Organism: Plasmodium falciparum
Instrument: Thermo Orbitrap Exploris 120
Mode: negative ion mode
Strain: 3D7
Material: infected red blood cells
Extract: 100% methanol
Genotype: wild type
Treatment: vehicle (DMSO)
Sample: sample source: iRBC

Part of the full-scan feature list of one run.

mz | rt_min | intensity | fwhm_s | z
331.264 | 3.11 | 6.8e4 | 14 | -
723.517 | 3.13 | 2.8e5 | 50 | -
326.306 | 3.13 | 1.6e5 | 41 | -
102.056 | 3.13 | 1.0e5 | 31 | -
539.524 | 3.13 | 9.2e4 | 17 | -
648.621 | 3.13 | 8.4e4 | 10 | -
756.554 | 3.13 | 7.4e4 | 8 | -
688.493 | 3.14 | 4.9e5 | 48 | -
283.256 | 3.14 | 2.2e5 | 5 | -
199.134 | 3.14 | 1.1e5 | 26 | -
832.608 | 3.14 | 1.1e5 | 25 | -
285.134 | 3.14 | 8.4e4 | 7 | -
79.726 | 3.14 | 8.1e4 | 21 | -
632.599 | 3.14 | 7.2e4 | 18 | -
173.118 | 3.16 | 7.4e5 | 12 | -
584.357 | 3.16 | 4.0e5 | 24 | 1
802.581 | 3.16 | 3.0e5 | 13 | -
768.552 | 3.16 | 2.3e5 | 43 | -
257.155 | 3.16 | 2.2e5 | 18 | -
478.294 | 3.16 | 1.9e5 | 25 | -
792.595 | 3.16 | 9.4e4 | 29 | -
319.231 | 3.16 | 7.8e4 | 6 | -
480.310 | 3.17 | 1.7e5 | 24 | -
177.092 | 3.17 | 1.5e5 | 16 | -
751.548 | 3.19 | 4.1e5 | 131 | -
619.587 | 3.19 | 9.4e4 | 26 | -
570.378 | 3.19 | 7.8e4 | 13 | -
439.256 | 3.20 | 1.3e5 | 15 | -
207.103 | 3.20 | 8.5e4 | 11 | -
82.505 | 3.20 | 7.9e4 | 20 | -
159.066 | 3.20 | 7.1e4 | 8 | -
542.347 | 3.22 | 1.2e5 | 15 | -
1011.763 | 3.22 | 8.0e4 | 17 | -
568.362 | 3.23 | 8.9e4 | 14 | -
327.233 | 3.23 | 8.8e4 | 16 | -
597.387 | 3.23 | 7.7e4 | 6 | -
718.530 | 3.25 | 4.5e5 | 153 | -
283.256 | 3.25 | 2.0e5 | 49 | -
793.561 | 3.25 | 1.3e5 | 9 | -
744.490 | 3.25 | 7.8e4 | 7 | -
207.139 | 3.25 | 7.7e4 | 8 | -
221.118 | 3.25 | 7.0e4 | 8 | -
495.323 | 3.25 | 6.7e4 | 7 | -
141.092 | 3.27 | 2.3e5 | 12 | -
117.019 | 3.27 | 1.1e5 | 133 | -
341.114 | 3.27 | 1.0e5 | 7 | -
223.098 | 3.27 | 9.6e4 | 16 | -
731.544 | 3.27 | 8.0e4 | 8 | -
96.970 | 3.27 | 6.8e4 | 8 | -
623.490 | 3.27 | 6.4e4 | 15 | -
556.326 | 3.28 | 4.3e5 | 21 | 1
224.093 | 3.28 | 3.1e5 | 11 | -
155.108 | 3.28 | 2.4e5 | 26 | -
164.072 | 3.28 | 1.3e5 | 8 | -
284.114 | 3.28 | 1.3e5 | 12 | -
311.140 | 3.28 | 1.1e5 | 9 | -
94.402 | 3.28 | 8.8e4 | 32 | -
125.900 | 3.28 | 8.5e4 | 5 | -
726.545 | 3.28 | 8.5e4 | 15 | -
452.278 | 3.30 | 3.2e5 | 18 | 1
448.307 | 3.30 | 1.9e5 | 13 | -
526.315 | 3.30 | 1.7e5 | 19 | -
185.118 | 3.30 | 1.5e5 | 29 | -
391.285 | 3.30 | 1.4e5 | 18 | -
249.171 | 3.30 | 1.1e5 | 22 | -
263.129 | 3.30 | 9.6e4 | 16 | -
277.156 | 3.30 | 8.5e4 | 6 | -
113.024 | 3.30 | 7.8e4 | 6 | -
206.163 | 3.30 | 7.6e4 | 23 | -
114.936 | 3.31 | 3.4e5 | 80 | -
540.331 | 3.31 | 1.8e5 | 25 | -
197.118 | 3.31 | 1.1e5 | 21 | -
153.992 | 3.31 | 9.2e4 | 27 | -
223.134 | 3.31 | 7.5e4 | 23 | -
830.591 | 3.31 | 7.4e4 | 12 | -
74.025 | 3.31 | 6.9e4 | 6 | -
163.076 | 3.33 | 2.3e5 | 8 | -
137.027 | 3.33 | 2.0e5 | 6 | -
247.155 | 3.33 | 1.9e5 | 14 | -
820.530 | 3.33 | 1.0e5 | 6 | -
639.557 | 3.33 | 7.4e4 | 13 | -
271.166 | 3.34 | 2.4e5 | 7 | -
545.276 | 3.34 | 1.6e5 | 5 | -
955.689 | 3.34 | 1.2e5 | 15 | -
192.067 | 3.34 | 1.0e5 | 27 | -
110.025 | 3.34 | 9.9e4 | 12 | -
199.145 | 3.34 | 8.1e4 | 15 | -
386.182 | 3.34 | 6.6e4 | 5 | -
243.171 | 3.36 | 4.6e5 | 5 | -
255.114 | 3.36 | 3.6e5 | 6 | -
268.083 | 3.36 | 1.9e5 | 5 | -
75.278 | 3.36 | 1.8e5 | 7 | -
590.331 | 3.36 | 1.6e5 | 5 | -
331.130 | 3.36 | 1.2e5 | 8 | -
76.970 | 3.36 | 7.8e4 | 12 | -
169.123 | 3.36 | 6.8e4 | 5 | -
757.552 | 3.37 | 7.2e5 | 6 | 1
213.113 | 3.37 | 3.8e5 | 5 | -
228.160 | 3.37 | 2.8e5 | 4 | -
201.113 | 3.37 | 2.4e5 | 5 | -
